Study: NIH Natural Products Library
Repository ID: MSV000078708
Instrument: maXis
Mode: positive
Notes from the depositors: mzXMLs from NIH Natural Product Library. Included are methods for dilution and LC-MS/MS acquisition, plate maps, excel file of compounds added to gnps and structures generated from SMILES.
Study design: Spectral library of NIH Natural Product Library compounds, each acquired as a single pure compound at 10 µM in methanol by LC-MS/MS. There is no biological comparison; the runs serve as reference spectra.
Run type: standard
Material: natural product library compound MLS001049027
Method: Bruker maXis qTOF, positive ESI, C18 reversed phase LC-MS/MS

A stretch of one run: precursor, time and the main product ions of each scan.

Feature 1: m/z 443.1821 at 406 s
high: 441.2697,438.8981,424.3440,419.2714,399.7512,394.4644,385.1635,374.9593,333.2667,271.1147,267.7791,267.0273,261.1304,255.2058,216.9864,203.1593,114.1112. mid: 296.7054.

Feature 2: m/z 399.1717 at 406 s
high: 397.2641,396.7723,365.8697,336.0629,318.3092,302.2540,290.7771,284.8783,253.1053,193.0282,184.8895,184.1136,183.2101,181.1229,170.0789,160.9389,106.8963. mid: 353.9912.

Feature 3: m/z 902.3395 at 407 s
high: 537.3944,388.2442. mid: 538.3934,389.2457,387.1859,385.1758,328.2195,276.1205,194.1193,176.1094,167.1078. low: 539.3843,537.2881,390.2420,388.0554,328.9390,315.0932,304.0976,228.7995,195.1228,149.0939,148.1128.

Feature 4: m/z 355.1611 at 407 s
high: 334.8272,324.3169,301.2445,256.9096,219.1760,184.0245,124.9690,121.1036,121.0619,102.0731. mid: 305.7745.

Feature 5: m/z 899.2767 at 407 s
high: 537.3907,388.2438,385.1755. mid: 610.7994,539.4123,538.3947,538.1003,423.2869,389.2525,388.1848,386.1787,385.2377,376.1009,319.0482,317.8939,277.1280,252.8774,183.7870,176.1017,174.1101,144.9265,143.0137.

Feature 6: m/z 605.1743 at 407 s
high: 603.4246,537.3870,533.4061. mid: 576.9489,570.8698,567.3657,540.1614,539.3986,538.4067,525.5977,494.8645,464.3921,402.1583,311.1102,264.9435,226.9518,214.9507,213.9423,184.8841,178.9518,153.9692,150.1041.

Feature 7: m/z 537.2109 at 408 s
high: 492.1897,490.0638,478.7407,465.4479,448.3889,370.2131,369.2015,347.8472,341.8929,323.1711,277.1516,276.0192,235.0188,217.9844,216.9744,216.8018,206.9552,194.0860,179.2262,148.9603,144.9673,126.9481.

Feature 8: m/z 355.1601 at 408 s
high: 325.2855,324.0805,294.2219,257.7143,244.0560,218.9817,184.9708,170.1075,165.0962,153.1504,117.0748. mid: 289.0760,190.2401.

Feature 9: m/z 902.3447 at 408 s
high: 538.3953,537.3967,388.2423,386.1779,385.1775. mid: 539.3832,539.0797,531.4637,456.1387,391.3047,391.2417,391.1875,391.0882,390.2228,389.2433,387.1808,386.2464,315.9206,309.8654,249.0153,133.8958,132.9853.

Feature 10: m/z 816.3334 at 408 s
high: 538.3955,537.3921. mid: 751.5131,638.3788,540.3688,539.4280,539.3809,537.5374,537.0807,519.4470,511.2017,498.1953,377.7548,337.2273,317.1953,305.1607,304.2123,303.9451,303.1960,302.2022,284.7474,256.8874.

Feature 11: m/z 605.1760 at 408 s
high: 539.3893,538.3961,537.3882,357.2416. mid: 603.4487,603.3998,586.8197,541.5779,539.6575,538.5715,528.3300,471.3836,464.4737,445.7714,397.2126,385.1832,337.2097,293.1645,291.1608,281.9467,223.9754,156.9470.

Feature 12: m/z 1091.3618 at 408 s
high: 580.3386,579.3281,578.3361,577.3331,411.1320,409.1526. mid: 537.3942,517.2770,471.1071,427.1660,413.1335,409.2862,385.1675,371.1844,366.3192,357.1363,329.9687,242.9628,240.9586,216.9191,178.9998,132.9876.

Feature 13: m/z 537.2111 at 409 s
high: 531.2578,504.8234,478.9807,432.4432,421.6512,388.9975,369.2166,332.7805,324.3748,322.1201,311.6866,311.3073,307.2007,236.9942,234.9905,233.1525,216.9750,211.1513,144.0201,129.9935,107.9691,106.0053.

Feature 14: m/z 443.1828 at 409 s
high: 441.2996,440.2675,440.2173,438.4986,422.3912,422.2277,366.3729,333.9360,311.1598,269.7960,265.1577,234.1445,202.9610,183.0541,162.9349,134.9342,114.0540.

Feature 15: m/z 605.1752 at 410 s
high: 538.4014,537.3933,430.8760. mid: 603.4493,603.4005,588.9968,581.2842,568.6568,538.8955,538.2766,538.1934,537.9949,408.0233,397.8281,385.2031,372.1632,354.9023,342.2724,274.9063,270.9283,268.1542,124.9959.

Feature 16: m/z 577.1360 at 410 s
high: 575.4157,566.5231,542.3060,537.4365,411.1570,409.1407,372.1748,345.2170,316.1155,278.1269,271.1609,243.9640,241.9528,240.9577,198.0658,170.9420,168.9649,168.9375,150.9419,128.9496,123.1183,107.9671.

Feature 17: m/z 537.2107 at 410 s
high: 506.8283,473.9713,457.2574,453.7828,453.1937,432.3477,408.1958,370.2121,369.2095,363.2479,343.7614,288.1733,283.2248,252.9911,235.0100,216.9778,203.9232,186.0066,144.9626,140.0706,117.0189,110.0136.

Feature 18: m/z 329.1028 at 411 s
high: 327.3781,327.1945,292.0446,287.1471,272.2072,259.0388,248.0240,240.2591,237.0400,234.9579,221.9902,219.0024,218.9759,184.9356,172.9307,165.1704,162.9627,162.9373,136.9344,128.9653,126.9862,118.9277.

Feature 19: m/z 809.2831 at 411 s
high: 807.5106,762.9432,747.4214,709.4263,603.3560,581.3317,551.2839,540.3838,537.3906,536.0205,535.5921,522.1633,501.0960,469.1998,449.8189,431.2682,385.1911,366.2317,365.9727,294.1230,293.1359,242.9412.

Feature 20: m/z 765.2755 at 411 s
high: 754.8507,749.3434,728.0959,705.9213,589.9917,538.3731,537.3792,401.2092,396.8440,387.0057,344.8693,335.1917,288.2882,274.8339,255.9346,250.1694,250.1096,197.9760,184.8842,179.1170,147.0524,141.0853.

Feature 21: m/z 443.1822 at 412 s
high: 440.4113,432.3226,419.3733,403.0129,391.8560,385.1714,380.1724,353.1156,344.1746,330.2326,326.0576,304.8860,285.1236,270.2830,216.9835,184.8868,179.8128,170.9444,163.1609,149.0429,123.1137,99.0594.

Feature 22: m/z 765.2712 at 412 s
high: 763.5149,762.9813,754.6152,751.3657,700.3217,692.1503,673.2118,661.6429,645.4482,643.4020,578.3074,569.8052,563.5986,538.3729,537.3967,375.2446,309.1615,289.9632,249.1598,230.0567,226.9549,101.1022.

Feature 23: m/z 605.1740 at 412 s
high: 538.3879,537.3959. mid: 603.4145,603.3654,551.3246,539.3932,539.1489,538.4179,536.0064,503.1740,496.7303,496.4376,461.4332,388.7615,357.1475,351.1959,327.0971,273.1799,207.9875,178.9731,142.9352,121.0642.

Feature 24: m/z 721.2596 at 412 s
high: 719.4790,709.7025,669.3701,615.4221,602.4223,575.3295,565.3954,537.4266,537.3839,535.3247,525.2967,453.1680,440.1458,383.1974,369.4073,359.9740,309.8793,242.9659,207.0700,203.0657,200.9611,179.9730.

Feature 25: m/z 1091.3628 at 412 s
high: 787.4625,580.3330,579.3316,578.3243,577.3292,537.4047,409.1423,371.1767,312.8856,240.9600. mid: 589.7932,580.5831,509.0170,491.9512,440.2711,438.2480,410.0233,372.1551,343.9826,242.9535,222.9490,197.9734.

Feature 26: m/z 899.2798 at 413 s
high: 897.6255,897.4712,765.5398,728.0740,673.0259,570.1901,539.3885,538.3891,537.4041,537.3548,459.4004,456.7977,425.0414,387.1465,385.1761,383.1844,382.1346,371.1575,350.2305,333.9174,271.1803,260.9224.

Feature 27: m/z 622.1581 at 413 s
high: 619.4346,580.3871,580.3289,539.3943,538.3874,537.3994,439.7284,411.1494,410.1482,362.7586,311.9217,249.7979,243.9617,242.9576,235.0035,222.9519,221.0955,216.9835,180.9274,168.9362,148.9409,121.0116.

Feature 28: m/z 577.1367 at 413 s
high: 575.4354,507.1911,489.2797,459.2810,450.0466,411.1355,409.1405,355.0555,335.3336,242.9608,242.1600,240.9611,215.1405,201.1671,194.0471,186.9574,181.9676,121.0291. mid: 422.3907,369.1510,345.6753,293.1406.

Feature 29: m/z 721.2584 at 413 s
high: 710.4980,688.9555,675.4297,643.1554,635.4510,603.3466,584.9848,579.4861,537.3972,526.2863,525.2939,513.0128,495.8175,461.0020,438.2228,408.8116,387.1939,385.1601,350.1899,292.1808,184.9168,157.1018.

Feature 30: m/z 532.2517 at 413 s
high: 369.2088,337.8681,144.9698,143.0184,133.0773. mid: 489.1746,469.7305,447.1975,443.8368,405.1658,385.1757,374.8094,365.0788,361.1043,234.9946,226.9521,216.9867,184.8816,161.0301. low: 246.8783.

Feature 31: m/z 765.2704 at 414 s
high: 717.5286,579.3375,565.1358,553.7393,539.4037,538.3977,537.3945,533.9539,513.1165,493.7899,477.1617,419.8386,337.8572,328.1854,270.0674,253.2260,240.9724,226.9419,195.0634,184.8870. mid: 640.4529,532.6257.

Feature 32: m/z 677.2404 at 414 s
high: 671.2775,643.9229,640.5989,598.8233,538.3954,537.3921,536.0393,524.7592,523.0554,481.2567,436.6833,429.8190,428.9158,414.3756,371.2039,356.3773,266.1048,262.9843,239.0084,229.0678,202.9043,129.9822.

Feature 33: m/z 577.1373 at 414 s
high: 575.3967,410.3422,409.1422,375.1987,373.1583,372.1745,357.2457,357.1517,342.2061,333.0709,315.1360,291.8883,242.9546,240.9548,224.9477,200.1471,187.0338,162.9425,158.9632,94.9996. mid: 405.2620,342.2319.

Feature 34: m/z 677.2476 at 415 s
high: 661.4342,642.2980,621.4168,562.0366,557.3987,540.7084,538.4094,537.3886,537.1783,483.2692,481.2663,463.2399,396.3173,330.1210,329.1273,323.2646,307.1461,218.9938,216.9428,203.0831,184.8844,184.2220.

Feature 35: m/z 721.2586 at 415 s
high: 715.9518,715.2650,677.4955,676.8066,673.6571,637.9926,635.8177,602.1693,584.0084,539.8201,537.3785,502.5099,453.2069,431.8186,425.2103,381.8202,321.2139,313.0058,243.1432,158.9583,116.0779,107.9671.

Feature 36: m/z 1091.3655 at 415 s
high: 580.3402,579.3228,578.3434,577.3318,409.1460. mid: 1023.9681,575.4832,574.5240,574.3618,521.0548,507.1382,473.7552,419.7042,411.1485,410.1086,401.2097,346.7864,344.8475,240.9583,226.9552,224.9508,222.9553.

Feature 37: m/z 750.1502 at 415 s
high: 712.4004,711.3819,710.3943,709.3725,694.3405,693.3484,555.2299,309.8028,249.9620,131.0714. mid: 748.4402,693.3140,651.7344,633.8069,626.6371,539.4156,538.4015,537.3993,481.3098,443.0952,442.3037,296.9323.

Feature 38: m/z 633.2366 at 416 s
high: 631.4706,626.9261,626.7218,624.8846,619.8302,488.5896,438.2446,437.2142,434.0632,424.6811,411.9607,381.6568,377.0517,371.1773,371.1466,310.3039,309.1200,233.0097,184.8898,184.8141,136.9043,111.0788.

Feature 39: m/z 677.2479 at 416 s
high: 675.6879,675.4634,674.5295,668.9637,638.6103,603.4195,538.4121,537.3961,481.2568,464.1436,265.1251,218.9965,193.8837. mid: 675.3930,671.6586,538.3790,515.2598,514.0903,511.0893,240.8796,203.8891,179.1410.

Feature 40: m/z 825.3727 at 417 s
high: 823.5668,822.6132,539.4080,539.3710,537.3995,457.2915,445.6539,413.3914,385.2887,344.9252,320.8533,313.1040,311.2508,308.1931,269.8808,243.9411,242.9288,240.7776,226.9610,202.9807,175.0385,158.9606.

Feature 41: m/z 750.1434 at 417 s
high: 712.3880,711.3759,710.3788,709.3782,700.9436,694.3615,664.4517,653.3477,638.2482,579.3228,538.4175,537.3971,487.1867,329.2244,173.9737. mid: 748.3957,734.3442,637.2932,631.3933,409.1534,385.1741,315.0793.

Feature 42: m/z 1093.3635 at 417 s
high: 901.9998,580.3268,579.3320,578.3463,577.3383,411.1494,409.1411,240.9596,132.9854. mid: 576.7389,568.7892,514.1084,422.9597,414.7603,413.4804,410.1529,409.1798,371.1599,326.0578,226.9582,184.8923,181.0641.

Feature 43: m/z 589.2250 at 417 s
high: 587.5190,587.3357,584.9409,557.9102,545.5034,544.7042,533.2822,503.1741,495.2632,490.0153,475.2893,453.1003,440.4382,435.1579,424.8855,415.9771,388.8951,387.9536,378.2385,350.1859,233.1765,205.1300.

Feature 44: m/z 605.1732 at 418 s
high: 603.5367,603.3857,602.4566,566.2667,539.6251,539.4080,538.3832,537.3940,492.2427,457.8448,403.2168,369.1970,282.2709,259.9492,230.9965,229.0044,216.8868. mid: 539.3571,538.6501,530.8950,412.3237,375.2523.

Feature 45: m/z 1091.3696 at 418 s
high: 579.3427,578.3337,577.3339,409.1436,240.9575. mid: 595.5252,580.4090,579.0209,547.3877,537.3732,524.8408,491.8277,411.1447,410.1468,371.1499,334.0521,247.0313,242.9612,241.9573,222.9431,200.0931,170.9340.

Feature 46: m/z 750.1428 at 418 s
high: 713.4234,712.3851,711.3707,710.3817,710.3748,709.3863,695.3565,639.2742,635.2849,489.1346,385.1871,283.2582,150.0091. mid: 696.3299,631.4285,537.4221,459.3451,317.0470,297.8208,286.0318,237.2146,144.0773.

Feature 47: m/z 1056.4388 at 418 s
high: 539.3948,538.3971,537.3934. mid: 540.3931. low: 541.4013,537.5536,537.2712,369.2085.

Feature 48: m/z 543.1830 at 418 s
high: 541.3954,540.4081,540.3826,539.4033,538.3822,420.0951,372.2166,349.1848,347.1608,329.1160,325.1743,315.9312,305.0773,256.9512,252.9820,240.9505,216.9865,208.9704,189.0068,162.1076,160.9317,142.9995.

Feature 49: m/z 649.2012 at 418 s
high: 647.4543,647.4382,647.4252,603.4041,590.3300,538.4099,455.7605,394.7453,387.1818,385.1871,333.8811,325.1707,292.9465,245.1486,243.9441,217.0833,188.0967,184.1029,180.9623,134.9988,133.9833,119.0926.

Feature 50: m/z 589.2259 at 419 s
high: 571.2220,556.8577,543.4138,520.0143,513.7880,488.4567,476.8615,428.1657,410.8661,394.2137,393.2235,393.1968,389.8377,346.7791,337.1695,329.1919,309.3297,208.8985,202.9666,184.8950,182.8171,122.1044.

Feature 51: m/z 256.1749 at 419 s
high: 254.1896,186.0986,184.0975,158.1611,131.1214.

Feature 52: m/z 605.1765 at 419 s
high: 603.4192,538.3979,537.3963. mid: 602.3688,571.2982,554.7885,539.4059,538.5948,538.3177,448.3006,420.0136,417.2852,403.1490,376.2015,369.2047,313.1498,309.2596,243.0870,184.8896,180.9489. low: 547.6393,538.5624.

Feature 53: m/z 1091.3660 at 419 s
high: 579.3334,578.3378,577.4130,577.3371,248.1368,128.9608. mid: 591.7914,580.3304,568.8319,521.8268,518.3817,433.7476,411.1407,378.3431,372.9389,286.9414,252.8871,242.9563,240.9629,238.9313,220.1260,189.1327.

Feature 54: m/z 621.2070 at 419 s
high: 579.3380,578.3347,577.3400,409.1491,348.8019,344.6919,332.1161,313.1780,287.0122,269.2599,242.9567,240.9578,238.9559,216.9836,209.0884,182.9382,178.9492,170.9418,168.9390,148.9312,141.9305,139.0361.

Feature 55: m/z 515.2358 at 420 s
high: 143.0163,115.0222. mid: 264.9369,161.0267,145.0112,144.0154,142.9565,133.0320,132.1717,126.0973,110.9423,106.9951,105.0013. low: 171.1187,143.1732,136.9808,134.1076,122.8665,119.1317,116.0260,114.0007,110.9842.

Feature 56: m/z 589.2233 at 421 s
high: 587.3995,563.0220,558.0978,555.8480,513.7380,503.2854,454.1852,378.4008,345.1536,329.2314,309.3259,273.1864,206.1116,184.8759,143.0089. mid: 461.8521.

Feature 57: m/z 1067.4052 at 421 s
high: 555.3656,555.2583,554.3655,553.3671,537.3871. mid: 975.6944,592.1250,557.3646,555.3105,551.4192,551.4051,550.5583,543.5200,539.4137,519.9095,467.9242,442.8513,388.8516,356.2865,265.9518,203.0004,158.9655.

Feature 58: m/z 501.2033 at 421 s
high: 498.5193,489.0682,476.2745,468.2303,438.1437,424.5079,416.0499,390.2894,379.1407,369.4569,318.7922,305.1536,279.9516,240.9689,215.1433,204.1704,192.0229,176.0984,149.0647,149.0477,135.0080,133.1023.

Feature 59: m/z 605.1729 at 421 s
high: 603.3945,597.4108,538.3981,537.3906,371.1573,151.1520. mid: 603.4384,596.0884,547.3035,545.4008,539.2689,537.4587,534.2153,521.7399,517.4301,462.3954,432.2521,415.7536,325.0018,230.9298,216.9805,184.8895.

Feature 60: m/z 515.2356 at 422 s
high: 143.0167,115.0222. mid: 161.0283,145.0155,144.0190,133.0309,105.0005. low: 483.8188,482.3097,473.3476,305.3590,273.1834,195.0160,159.0585,157.0718,143.0614,141.9851,127.0423,124.9557,124.0984,114.9270,97.1022.

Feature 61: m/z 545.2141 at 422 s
high: 543.3489,523.8702,456.7427,449.5067,399.3020,338.8931,329.1038,327.2125,287.0595,234.9613,233.0095,232.9578,231.0026,221.1015,182.9436,180.9516,162.9310,158.9682,146.9390,132.0277,130.1751,128.9517.

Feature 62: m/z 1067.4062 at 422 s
high: 554.3698,553.3628,537.3960. mid: 790.8344,652.6080,556.3179,556.2672,555.3777,555.2651,552.4158,551.8906,551.4010,551.2175,539.4139,538.3946,432.9024,412.8777,313.1745,267.1056,265.9651,265.8580,226.9610.

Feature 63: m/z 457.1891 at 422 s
high: 444.5370,428.9692,411.2980,396.6577,371.1616,327.1585,318.0645,279.8520,261.1316,199.1596,189.1765,144.0964,140.9459,123.1270. mid: 303.0836.
